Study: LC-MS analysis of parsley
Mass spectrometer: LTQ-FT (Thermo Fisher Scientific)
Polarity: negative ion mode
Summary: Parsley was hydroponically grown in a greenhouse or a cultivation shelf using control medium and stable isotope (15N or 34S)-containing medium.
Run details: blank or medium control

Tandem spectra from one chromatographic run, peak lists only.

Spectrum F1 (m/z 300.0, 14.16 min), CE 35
232.0 3
252.2 3
253.1 13
254.1 100
255.1 2
256.0 8
261.8 5
263.2 4
263.9 4

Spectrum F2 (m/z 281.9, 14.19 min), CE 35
235.9 100
245.9 4
263.9 3

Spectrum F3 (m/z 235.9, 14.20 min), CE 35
145.9 100
147.9 9
191.9 59
218.2 2
221.0 25

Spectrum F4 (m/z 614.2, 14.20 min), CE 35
510.9 15
518.3 37
526.9 10
541.0 25
553.1 21
558.9 67
561.1 14
565.7 55
567.7 52
568.6 40
569.8 41
587.3 82
589.7 33
590.9 12
592.0 32
595.9 100

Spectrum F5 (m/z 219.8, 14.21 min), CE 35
145.8 6
173.0 3
173.9 3
175.8 10
201.8 100
204.9 15
219.8 11

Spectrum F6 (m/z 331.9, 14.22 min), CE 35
239.9 16
244.0 4
263.9 3
286.0 100
287.7 5
291.8 2
303.4 2
304.2 4
313.9 8

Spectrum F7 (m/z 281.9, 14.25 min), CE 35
236.0 100
237.9 3
253.8 3
263.9 4

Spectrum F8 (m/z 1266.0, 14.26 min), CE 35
1006.1 10
1106.2 100
1200.6 6

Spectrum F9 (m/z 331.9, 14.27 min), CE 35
234.9 3
235.9 7
240.0 13
286.0 100
287.8 5
294.1 4
313.1 3
313.9 6
322.2 2

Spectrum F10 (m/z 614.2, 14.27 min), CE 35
381.3 29
473.8 61
524.9 33
530.0 46
545.8 84
552.6 64
560.4 81
566.8 33
567.5 24
568.7 39
595.7 49
605.1 100

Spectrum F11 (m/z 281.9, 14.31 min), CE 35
235.9 100
238.0 10
263.9 5

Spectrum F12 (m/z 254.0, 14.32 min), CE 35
182.0 7
191.0 3
207.0 26
208.0 84
212.2 2
217.9 21
226.0 12
236.0 100
237.0 4
239.1 6

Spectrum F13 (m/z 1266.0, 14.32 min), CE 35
1105.8 100
1106.6 25

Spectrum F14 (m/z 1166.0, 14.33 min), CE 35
824.0 15
1006.1 100
1147.7 27

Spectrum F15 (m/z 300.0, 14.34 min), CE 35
154.4 2
208.1 2
212.1 3
231.9 8
253.1 18
254.0 100
255.8 10
263.8 7
281.8 15
284.1 2

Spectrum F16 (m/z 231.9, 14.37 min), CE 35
143.8 2
186.1 5
187.9 100

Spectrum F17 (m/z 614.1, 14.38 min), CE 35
259.1 14
305.7 24
463.6 17
486.1 74
542.4 18
549.8 11
567.4 94
568.7 7
590.4 100
595.8 100
602.0 35
604.8 34
611.7 46

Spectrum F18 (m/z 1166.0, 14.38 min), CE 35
906.1 19
1006.2 100
1119.1 7

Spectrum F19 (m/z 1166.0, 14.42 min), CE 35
1006.0 100
1006.7 4
1077.5 15

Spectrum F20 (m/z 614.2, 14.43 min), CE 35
351.4 9
371.3 25
524.9 29
546.9 36
560.9 28
568.1 62
570.9 17
591.8 25
596.4 13
605.3 100
606.9 10

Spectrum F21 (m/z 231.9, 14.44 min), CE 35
143.9 2
186.0 4
187.9 100
213.2 3
214.1 2

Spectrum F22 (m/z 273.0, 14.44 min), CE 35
227.1 100
228.9 4
255.1 2
258.1 5

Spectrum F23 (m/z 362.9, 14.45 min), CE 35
300.2 2
316.9 21
319.2 3
344.9 100
353.3 3

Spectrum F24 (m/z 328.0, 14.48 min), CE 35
173.2 3
235.9 31
282.0 100
284.0 7
300.0 7
308.1 6
309.7 13

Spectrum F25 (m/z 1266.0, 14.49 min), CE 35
1106.1 100

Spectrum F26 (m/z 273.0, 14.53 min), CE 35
227.1 100
229.0 8
255.0 5
263.8 3

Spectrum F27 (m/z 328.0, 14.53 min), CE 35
236.1 11
282.0 100
284.0 10
309.3 5
310.1 3

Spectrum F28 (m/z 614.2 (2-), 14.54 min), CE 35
400.0 44
523.6 9
529.2 26
567.9 39
568.9 14
570.1 29
588.0 11
590.7 43
596.0 5
596.8 13
605.3 100

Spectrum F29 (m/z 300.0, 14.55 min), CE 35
237.1 4
253.1 8
254.1 100
256.1 8
280.1 5
281.2 4
281.9 6

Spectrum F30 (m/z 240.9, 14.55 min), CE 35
128.0 6
194.8 91
196.9 100
213.0 3
222.7 24
223.5 3

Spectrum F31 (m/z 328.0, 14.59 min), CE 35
184.8 3
229.6 3
232.2 6
236.0 25
265.3 3
281.9 100
284.1 4
309.6 3

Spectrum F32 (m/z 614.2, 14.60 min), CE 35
518.1 48
567.8 100
571.2 46
583.6 33
595.8 16
599.5 13

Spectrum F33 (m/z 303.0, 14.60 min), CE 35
257.0 100
259.0 7
284.9 11

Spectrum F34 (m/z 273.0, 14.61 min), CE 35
227.1 100
229.0 9
255.3 6

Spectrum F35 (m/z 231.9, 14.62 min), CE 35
187.9 100
213.8 6

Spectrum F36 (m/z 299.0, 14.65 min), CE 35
207.0 2
253.1 100
255.0 6
281.3 3

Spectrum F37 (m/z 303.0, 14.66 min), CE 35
257.0 100
259.0 6
285.0 5

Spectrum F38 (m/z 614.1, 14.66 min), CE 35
377.4 27
489.9 28
530.8 32
549.9 100
568.0 29
569.0 36
569.9 13
591.2 80
595.9 18
604.6 90

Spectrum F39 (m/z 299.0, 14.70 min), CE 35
253.1 100
255.1 6

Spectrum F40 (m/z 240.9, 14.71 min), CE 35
194.9 100
196.3 12
196.9 89
213.0 3
223.1 40
224.9 3
226.0 9

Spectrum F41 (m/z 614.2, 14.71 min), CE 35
492.1 44
496.9 30
525.2 26
526.3 32
567.7 11
571.6 43
575.1 52
587.4 74
590.5 45
595.9 100
604.5 33
605.5 22

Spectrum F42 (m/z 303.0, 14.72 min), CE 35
257.0 100
259.0 8
284.9 11

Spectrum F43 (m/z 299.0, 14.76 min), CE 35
253.1 100
255.0 5
281.0 3

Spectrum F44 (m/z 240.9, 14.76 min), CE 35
153.0 3
194.9 100
197.0 82
210.9 3
212.4 6
223.1 11
225.9 7

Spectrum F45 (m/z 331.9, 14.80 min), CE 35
217.9 4
239.8 16
259.9 2
286.0 100
288.0 7
314.0 6

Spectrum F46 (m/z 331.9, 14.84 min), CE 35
236.0 3
239.9 15
244.0 3
286.0 100
314.0 13

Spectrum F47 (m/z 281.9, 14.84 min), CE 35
235.9 100
238.1 4
264.0 3

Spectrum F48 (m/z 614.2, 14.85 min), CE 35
283.9 12
477.7 17
568.1 22
570.7 71
582.9 17
587.0 21
590.9 100
595.0 22
597.3 6
597.9 33
605.5 46

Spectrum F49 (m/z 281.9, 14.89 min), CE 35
236.0 100
237.8 3
263.8 2

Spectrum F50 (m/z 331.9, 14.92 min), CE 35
226.9 2
235.0 3
235.6 6
240.0 11
268.3 5
285.9 100
288.1 7
303.9 9
314.1 6
316.0 3

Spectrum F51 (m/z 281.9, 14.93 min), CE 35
234.8 2
235.9 100
238.0 8

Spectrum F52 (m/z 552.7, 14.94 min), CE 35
268.7 6
463.2 13
479.1 24
506.7 55
508.3 23
534.2 28
540.6 100
543.5 12
546.3 21
552.7 8

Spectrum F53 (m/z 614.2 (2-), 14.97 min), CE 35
567.8 20
568.6 25
585.9 20
590.8 16
595.9 100
596.5 42
606.3 41
613.8 14
615.8 25
632.6 12
1168.8 20

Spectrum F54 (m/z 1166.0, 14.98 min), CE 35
1006.1 100
1027.5 12

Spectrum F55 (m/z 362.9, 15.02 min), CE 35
245.9 3
271.4 5
295.1 2
316.7 30
319.3 2
320.1 3
345.0 100
346.0 2
347.9 3
354.3 2

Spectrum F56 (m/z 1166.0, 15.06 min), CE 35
950.3 4
1006.0 100

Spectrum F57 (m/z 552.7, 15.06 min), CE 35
406.9 64
445.4 50
506.9 100
509.0 79
511.0 48
514.2 88
533.8 37
535.0 45
552.9 64

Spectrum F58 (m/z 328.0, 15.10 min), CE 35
226.0 5
234.2 4
235.3 6
235.9 22
259.5 3
261.3 4
282.0 100
284.0 6
295.5 4
299.9 3
301.0 3
302.0 2
308.4 4
309.9 7

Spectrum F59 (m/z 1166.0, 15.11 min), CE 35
1006.1 100

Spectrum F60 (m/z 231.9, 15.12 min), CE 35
186.1 3
187.9 100
214.1 3

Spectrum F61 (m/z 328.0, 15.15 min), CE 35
235.9 28
281.9 100
283.9 2
309.3 3
310.4 5

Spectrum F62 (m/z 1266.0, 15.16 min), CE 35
1006.3 79
1106.1 100

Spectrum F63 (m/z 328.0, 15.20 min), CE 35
217.1 3
236.0 29
254.0 4
281.4 13
282.0 100
283.9 7
310.9 2

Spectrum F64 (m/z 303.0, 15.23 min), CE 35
257.0 100
258.9 10
284.9 8

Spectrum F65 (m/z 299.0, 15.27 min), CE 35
207.1 2
253.1 100
281.0 8

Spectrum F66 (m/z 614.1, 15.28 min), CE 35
500.9 7
561.9 94
567.8 75
568.6 14
577.8 20
582.9 16
591.3 100
593.3 21
596.8 20
599.8 18

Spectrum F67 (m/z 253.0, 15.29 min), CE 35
207.0 100
208.8 4
235.0 3

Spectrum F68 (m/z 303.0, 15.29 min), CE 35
257.0 100
259.0 6
285.0 12

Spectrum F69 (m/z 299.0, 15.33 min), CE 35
253.1 100
281.0 3

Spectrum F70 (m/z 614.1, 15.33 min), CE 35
591.2 35
613.8 100

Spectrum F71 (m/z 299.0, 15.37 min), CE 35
253.0 100
254.9 2
281.1 2

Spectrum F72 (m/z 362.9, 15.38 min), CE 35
114.9 4
250.4 6
271.1 4
277.0 2
295.0 9
317.0 64
345.0 100
353.6 4

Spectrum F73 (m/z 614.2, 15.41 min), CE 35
456.3 13
547.3 13
568.0 43
568.9 9
592.5 72
595.3 100

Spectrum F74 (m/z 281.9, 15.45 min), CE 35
235.9 100
237.9 5
246.1 3
263.9 6
